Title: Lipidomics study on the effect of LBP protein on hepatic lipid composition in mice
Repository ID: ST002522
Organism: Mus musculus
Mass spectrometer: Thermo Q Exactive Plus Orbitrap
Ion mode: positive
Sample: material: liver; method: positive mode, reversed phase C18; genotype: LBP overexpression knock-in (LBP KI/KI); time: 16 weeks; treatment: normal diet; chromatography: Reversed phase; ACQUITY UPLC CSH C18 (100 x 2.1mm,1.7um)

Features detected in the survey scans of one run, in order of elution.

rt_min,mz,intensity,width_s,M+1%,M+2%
2.02,876.805,4.0e5,18,57,-
2.02,881.760,2.7e5,8,67,30
2.02,874.789,2.5e5,15,60,-
2.02,902.820,2.1e5,15,63,-
2.02,879.745,2.1e5,18,63,-
2.02,896.723,1.4e5,15,-,-
2.02,400.344,1.3e5,12,-,-
2.02,848.772,1.1e5,6,38,-
2.02,905.840,9.4e4,4,-,-
2.02,263.165,7.0e4,108,-,-
2.04,654.300,1.8e5,12,-,-
2.04,572.373,1.1e5,12,-,-
2.04,301.546,7.8e4,7,-,-
2.04,648.426,7.0e4,10,-,-
2.07,580.295,9.5e5,11,28,7
2.07,580.363,3.7e5,14,28,-
2.07,515.315,2.9e5,7,65,-
2.07,991.677,2.6e5,10,63,-
2.07,616.292,2.3e5,11,28,-
2.07,716.270,2.0e5,12,-,-
2.07,609.311,1.3e5,8,-,-
2.07,595.260,1.3e5,10,-,-
2.07,474.381,1.2e5,15,-,-
2.07,634.293,1.1e5,11,-,-
2.07,760.586,1.0e5,16,-,-
2.07,282.252,1.0e5,77,-,-
2.07,628.554,9.4e4,25,-,-
2.07,236.169,9.2e4,15,-,-
2.07,400.380,9.1e4,14,-,-
2.07,341.270,9.0e4,221,-,-
2.07,330.302,8.0e4,66,-,-
2.09,1013.660,9.7e5,8,64,26
2.09,586.312,9.1e5,11,33,-
2.09,555.391,3.8e5,10,25,-
2.09,356.354,3.0e5,15,-,-
2.09,478.330,2.9e5,8,-,-
2.09,602.278,2.3e5,11,-,-
2.09,648.283,2.1e5,11,-,-
2.09,540.306,1.7e5,10,-,-
2.09,564.317,1.4e5,10,-,-
2.09,618.250,1.3e5,14,-,-
2.09,426.359,1.2e5,11,-,-
2.09,293.296,1.2e5,12,-,-
2.09,606.305,1.1e5,16,-,-
2.09,512.417,1.1e5,16,-,-
2.09,576.282,1.0e5,10,-,-
2.09,526.807,8.9e4,6,-,-
2.09,345.265,8.7e4,22,-,-
2.09,373.964,6.8e4,11,-,-
2.09,267.160,6.5e4,176,-,-
2.11,1039.674,2.1e5,10,49,-
2.11,638.275,1.9e5,11,-,-
2.11,301.542,1.8e5,5,-,-
2.11,596.267,1.7e5,11,-,-
2.11,538.312,1.5e5,11,-,-
2.11,659.253,1.3e5,11,68,-
2.11,632.256,1.1e5,12,-,-
2.11,225.222,9.8e4,21,-,-
2.11,663.247,9.6e4,8,-,-
2.11,225.150,9.3e4,118,-,-
2.11,758.573,9.2e4,14,-,-
2.11,636.391,9.1e4,14,-,-
2.11,468.392,8.9e4,22,-,-
2.11,604.262,8.9e4,10,-,-
2.11,556.444,8.3e4,26,-,-
2.11,373.296,7.8e4,26,-,-
2.11,279.252,7.6e4,8,-,-
2.11,727.240,6.7e4,11,-,-
2.13,560.314,4.3e5,16,26,-
2.13,594.380,3.9e5,17,32,-
2.13,278.249,2.3e5,15,-,-
2.13,550.449,1.9e5,14,-,-
2.13,436.284,1.3e5,11,-,-
2.13,341.234,9.5e4,25,-,-
2.13,223.134,9.1e4,34,-,-
2.13,307.228,8.8e4,16,-,-
2.13,616.362,8.2e4,9,-,-
2.13,500.396,7.5e4,18,-,-
2.13,201.113,6.6e4,7,-,-
2.16,612.327,1.5e5,16,-,-
2.16,261.222,1.4e5,36,-,-
2.16,275.202,1.4e5,197,-,-
2.16,620.395,1.4e5,12,-,-
2.16,228.233,7.8e4,29,-,-
2.16,252.205,7.4e4,36,-,-
2.16,233.228,6.8e4,159,-,-
2.16,502.376,6.7e4,51,-,-
2.16,463.132,6.6e4,8,-,-
2.18,476.277,7.6e5,12,25,-
2.18,498.259,3.0e5,9,-,-
2.18,560.230,1.2e5,9,-,-
2.18,538.248,1.1e5,10,-,-
2.20,242.285,4.2e5,11,18,-
2.20,336.327,3.0e5,14,27,-
2.20,424.365,9.0e4,11,-,-
2.22,326.307,1.4e5,11,-,-
2.22,399.396,1.0e5,11,-,-
2.22,308.296,7.8e4,10,-,-
2.22,315.254,7.3e4,268,-,-
2.25,376.320,2.9e5,11,26,-
2.25,390.278,9.3e4,10,-,-
2.25,392.315,7.0e4,10,-,-
2.27,352.322,6.1e5,12,20,-
2.27,374.304,4.9e5,10,22,-
2.27,548.374,2.3e5,19,42,-
2.27,396.360,1.9e5,10,-,-
2.27,618.365,1.6e5,11,30,-
2.27,565.316,1.5e5,11,-,-
2.27,348.289,1.1e5,11,-,-
2.27,600.355,6.8e4,12,-,-
2.27,654.335,6.8e4,8,-,-
2.29,623.320,1.5e6,12,30,7
2.29,341.306,8.7e5,16,24,-
2.29,639.286,3.0e5,12,33,-
2.29,646.395,2.6e5,12,37,-
2.29,254.249,2.1e5,14,18,-
2.29,707.273,2.1e5,12,32,-
2.29,524.275,1.2e5,10,-,-
2.29,713.290,1.1e5,11,-,-
2.29,411.371,9.0e4,10,-,-
2.29,453.444,8.9e4,10,-,-
2.29,439.428,8.4e4,10,-,-
2.29,410.376,8.3e4,11,-,-
2.32,645.302,5.6e5,12,30,7
2.32,502.293,3.4e5,12,29,-
2.32,397.381,1.1e5,11,-,-
2.32,775.260,8.9e4,11,-,-
2.32,743.269,7.9e4,15,-,-
2.32,655.256,7.3e4,8,-,-
2.34,666.438,2.8e5,12,34,-
2.34,904.836,1.8e5,8,-,-
2.34,848.774,1.1e5,15,57,-
2.34,907.776,8.9e4,18,49,-
2.34,853.729,8.0e4,25,-,-
2.34,901.809,7.9e4,12,-,-
2.41,526.317,6.9e5,19,31,6
2.43,482.363,3.4e5,11,31,-
2.43,259.207,1.4e5,12,-,-
2.43,548.298,1.2e5,19,-,-
2.43,532.340,8.8e4,12,-,-
2.45,510.358,1.0e6,12,30,6
2.45,636.427,1.1e5,14,33,-
2.50,438.300,9.6e4,14,-,-
2.52,508.379,1.7e5,11,30,-
2.57,302.247,2.0e5,17,20,-
2.57,245.228,1.9e5,35,19,-
2.57,468.311,1.6e5,11,28,-
2.57,264.242,1.5e5,22,-,-
2.59,364.217,1.1e5,17,-,-
2.64,650.443,1.0e6,17,36,9
2.64,534.455,6.7e4,10,-,-
2.75,358.370,2.2e5,18,27,-
2.78,300.291,9.6e4,11,-,-
2.80,758.573,3.1e5,7,-,-
2.80,760.587,2.7e5,8,-,-
2.80,782.573,1.9e5,7,-,-
2.80,902.821,1.8e5,11,-,-
2.80,875.793,1.6e5,12,-,-
2.80,878.816,1.1e5,12,-,-
2.80,676.459,1.1e5,22,44,-
2.80,895.720,9.6e4,18,-,-
2.80,872.774,7.4e4,12,-,-
2.80,855.744,6.7e4,21,-,-
2.80,638.406,6.7e4,10,37,-
2.82,428.375,8.1e4,14,-,-
2.85,296.972,6.9e4,199,-,-
2.87,608.395,8.0e4,19,-,-
2.87,490.820,7.0e4,250,-,-
2.89,321.328,1.9e5,11,-,-
2.92,608.327,2.9e5,12,31,-
2.92,614.345,2.8e5,12,36,-
2.92,562.329,2.0e5,12,33,-
2.92,676.315,8.5e4,11,-,-
2.92,624.299,6.9e4,8,-,-
2.92,316.003,6.7e4,164,-,-
2.94,269.227,8.2e5,11,22,-
2.94,286.230,2.7e5,12,-,-
2.94,398.376,2.0e5,11,26,-
2.94,411.397,1.1e5,10,-,-
2.94,413.386,1.0e5,11,-,-
2.94,744.302,9.5e4,10,-,-
2.94,644.324,9.3e4,10,-,-
2.96,354.338,1.0e6,12,26,-
2.96,336.327,5.3e5,12,30,-
2.96,399.396,3.5e5,11,30,-
2.96,622.412,1.6e5,22,-,-
2.96,255.212,1.3e5,12,-,-
2.96,441.444,9.1e4,11,-,-
2.96,455.459,8.3e4,10,-,-
2.96,298.348,7.0e4,12,-,-
2.96,682.331,7.0e4,12,-,-
2.96,412.391,6.9e4,10,-,-
2.96,300.917,6.7e4,139,-,-
2.98,376.320,8.2e5,14,25,-
2.98,212.202,6.9e4,20,-,-
3.01,554.179,1.7e5,11,-,-
3.03,550.389,3.9e5,12,31,-
3.03,260.239,1.9e5,10,-,-
3.03,371.103,9.9e4,12,-,-
3.03,285.222,9.2e4,15,-,-
3.03,435.184,7.5e4,8,-,-
3.05,623.415,6.6e4,19,-,-
3.08,566.279,1.1e5,12,-,-
3.10,504.309,9.4e5,12,25,-
3.10,526.291,3.3e5,12,27,-
3.10,588.262,1.6e5,11,26,-
3.10,594.279,1.1e5,12,-,-
3.10,537.538,7.9e4,8,-,-
3.10,667.483,7.8e4,12,83,-
3.10,656.250,7.8e4,8,-,-
3.10,689.495,6.8e4,12,-,-
3.12,270.317,7.3e5,11,17,-
3.12,327.338,8.2e4,11,-,-
3.14,304.262,5.3e5,18,22,-
3.14,247.243,1.4e5,14,-,-
3.14,645.470,8.9e4,10,74,-
3.14,464.316,8.7e4,9,-,-
3.16,563.554,1.7e6,10,41,9
3.16,265.254,5.1e5,19,20,-
3.16,366.233,3.8e5,19,25,-
3.16,434.221,1.6e5,19,28,-
3.16,323.933,1.1e5,188,-,-
3.16,407.260,1.0e5,12,-,-
3.16,508.342,8.9e4,12,-,-
3.16,382.206,7.7e4,18,-,-
3.16,441.256,6.6e4,15,-,-
3.19,502.209,1.2e5,18,-,-
3.23,350.256,8.6e4,26,-,-
3.23,601.444,6.8e4,12,-,-
3.30,411.184,7.8e4,7,-,-
3.32,874.790,2.5e5,25,67,-
3.32,902.821,1.8e5,25,-,-
3.32,882.765,1.7e5,26,-,-
3.32,904.836,1.6e5,19,-,-
3.32,878.817,1.2e5,26,-,-
3.35,284.296,7.1e5,11,20,-
3.35,431.386,4.3e5,11,28,-
3.35,228.197,3.6e5,12,13,-
3.35,408.310,3.0e5,11,22,-
3.35,250.179,1.6e5,12,-,-
3.35,430.367,6.8e4,10,-,-
3.39,298.312,1.7e5,11,-,-
3.39,694.469,8.1e4,11,-,-
3.39,855.744,6.9e4,26,51,-
3.42,298.879,6.5e4,321,-,-
3.46,510.395,9.4e4,11,30,-
3.53,538.390,3.5e5,12,27,-
3.58,455.172,7.8e4,8,-,-
3.62,431.386,3.1e5,11,-,-
3.62,250.179,1.5e5,12,-,-
3.62,897.735,1.4e5,26,51,-
3.65,228.197,2.6e5,12,13,-
3.65,408.310,1.5e5,12,27,-
3.65,244.192,8.4e4,12,-,-
3.65,430.367,8.4e4,10,-,-
3.72,468.348,8.3e4,10,-,-
3.74,419.318,1.5e6,6,28,-
3.76,298.312,3.4e5,10,20,-
3.79,876.806,5.2e5,6,-,-
3.79,678.475,3.1e5,15,39,12
3.79,879.746,2.3e5,7,-,-
3.79,904.836,2.1e5,6,65,-
3.79,903.825,1.4e5,6,-,-
3.79,900.805,1.2e5,8,-,-
3.79,877.732,8.1e4,7,-,-
3.85,491.460,6.5e4,10,-,-
3.92,255.945,1.3e5,212,-,-
4.04,298.312,2.0e5,11,19,-
4.04,328.322,1.0e5,37,-,-
4.16,760.587,8.2e4,6,-,-
4.18,467.460,7.8e4,8,-,-
4.18,791.565,7.2e4,10,60,-
4.25,769.551,8.1e4,12,74,-
4.27,552.405,5.1e5,11,28,6
4.29,439.428,6.9e4,10,-,-
4.32,747.538,8.6e4,12,71,-
4.39,284.296,1.1e6,11,18,-
4.39,628.198,2.5e5,11,50,40
4.39,703.512,1.3e5,12,70,-
4.39,725.525,9.5e4,11,91,-
4.48,682.000,9.7e4,14,-,-
4.48,267.919,6.7e4,123,-,-
4.52,350.894,2.2e5,264,-,-
4.52,418.882,1.5e5,292,-,-
4.52,339.905,6.6e4,185,-,-
4.55,310.312,1.7e6,12,20,2
4.55,282.906,1.5e5,188,-,-
4.55,681.499,1.3e5,14,-,-
4.57,220.936,3.4e5,339,-,-
4.57,332.294,1.7e5,10,29,-
4.57,226.892,6.8e4,323,-,-
4.59,659.486,1.4e5,12,71,-
4.62,637.472,1.3e5,12,79,-
4.75,615.459,8.9e4,15,87,-
4.77,298.312,6.9e4,10,-,-
4.80,558.440,3.4e5,11,48,-
4.80,593.445,1.0e5,14,64,-
4.87,336.328,2.0e5,11,26,-
4.87,492.407,1.4e5,14,-,-
4.89,413.268,7.8e5,11,25,4
4.89,436.344,4.1e5,11,28,-
4.89,478.391,1.8e5,12,34,-
4.89,429.242,1.5e5,11,30,-
4.89,435.324,9.2e4,14,-,-
4.89,571.432,8.7e4,11,71,-
4.93,549.418,7.2e4,12,-,-
4.96,312.327,8.2e5,11,22,-
5.05,527.405,6.6e4,11,54,-
5.07,326.343,2.2e5,11,23,-
5.09,873.778,2.2e5,7,-,-
5.09,930.852,1.9e5,7,-,-
5.09,855.744,1.8e5,7,-,-
5.09,372.295,8.3e4,17,-,-
5.12,902.821,8.5e5,7,62,-
5.12,904.835,7.6e5,7,56,-
5.12,882.764,5.6e5,7,42,15
5.12,878.815,5.4e5,7,38,-
5.12,848.774,4.7e5,8,50,-
5.12,900.804,4.1e5,7,-,-
5.12,907.776,2.5e5,8,-,-
5.12,905.762,2.3e5,7,-,-
5.12,898.789,1.5e5,7,-,-
5.12,928.835,1.3e5,8,-,-
5.12,881.834,9.6e4,7,-,-
5.12,505.392,7.2e4,11,-,-
5.18,806.573,1.7e6,7,-,-
5.18,810.604,1.4e6,7,-,-
5.18,496.342,1.3e6,6,-,-
5.18,808.586,7.4e5,6,-,-
5.18,785.592,5.3e5,6,-,-
5.18,524.374,5.1e5,8,28,-
5.18,734.573,4.6e5,6,-,-
5.18,812.617,4.6e5,7,-,-
5.18,756.558,4.2e5,6,-,-
5.18,834.604,3.8e5,6,-,-
5.18,407.387,2.6e5,10,23,-
5.18,789.622,2.2e5,8,-,-
5.18,522.358,2.2e5,6,-,-
5.18,788.550,1.9e5,8,-,-
5.25,233.191,7.2e4,29,-,-
5.28,755.565,9.5e4,6,-,-
5.32,895.718,1.6e6,5,55,-
5.32,872.775,1.5e6,5,58,-
5.32,879.746,1.4e6,6,57,-
5.32,850.789,1.3e6,5,55,-
5.32,900.806,1.2e6,5,85,-
5.32,280.265,8.0e5,5,-,-
5.32,846.758,7.1e5,4,61,-
5.32,898.790,7.0e5,5,69,-
5.32,610.544,6.6e5,5,-,-
5.32,852.803,6.4e5,5,45,-
5.32,890.785,6.3e5,6,-,-
5.32,415.213,6.2e5,8,-,-
5.32,296.260,6.1e5,6,-,-
5.32,907.777,5.7e5,5,51,29
5.32,638.576,5.6e5,4,-,-
5.32,905.763,5.5e5,5,76,-
5.32,853.730,5.4e5,5,59,-
5.32,869.702,5.2e5,5,51,-
5.32,877.736,5.0e5,6,51,-
5.32,338.343,4.9e5,6,-,-
5.32,612.559,4.6e5,5,51,-
5.32,893.703,4.2e5,8,-,-
5.32,824.775,4.1e5,5,52,-
5.32,923.749,3.9e5,5,54,-
5.32,855.744,3.9e5,12,62,-
5.32,230.249,3.9e5,6,-,-
5.32,526.434,3.9e5,5,-,-
5.32,358.370,3.7e5,5,-,-
5.32,871.715,3.7e5,6,-,-
5.32,310.312,3.5e5,6,-,-
5.32,577.522,3.4e5,8,-,-
5.32,482.408,3.4e5,5,-,-
5.32,921.732,3.2e5,8,-,-
5.32,298.275,3.1e5,8,-,-
5.32,924.805,3.0e5,8,74,-
5.32,663.458,3.0e5,6,-,-
5.32,570.460,3.0e5,8,-,-
5.32,922.791,3.0e5,9,51,-
5.32,903.749,2.8e5,5,-,-
5.32,438.381,2.7e5,6,-,-
5.32,926.820,2.7e5,11,85,-
5.32,896.775,2.6e5,8,-,-
5.32,930.851,2.5e5,15,70,-
5.32,870.758,2.5e5,8,-,-
5.32,556.445,2.4e5,6,-,-
5.32,513.845,2.3e5,6,-,-
5.32,919.721,2.3e5,9,-,-
5.32,512.418,2.3e5,6,-,-
5.32,468.392,2.2e5,6,-,-
5.32,614.488,2.2e5,8,-,-
5.32,294.244,2.1e5,6,-,-
5.32,822.758,2.1e5,8,-,-
5.32,228.270,1.9e5,6,-,-
5.32,851.717,1.9e5,12,-,-
5.32,540.449,1.8e5,6,-,-
5.32,432.283,1.8e5,6,-,-
5.32,460.272,1.8e5,6,-,-
5.32,527.161,1.7e5,70,-,-
5.32,518.408,1.7e5,385,-,-
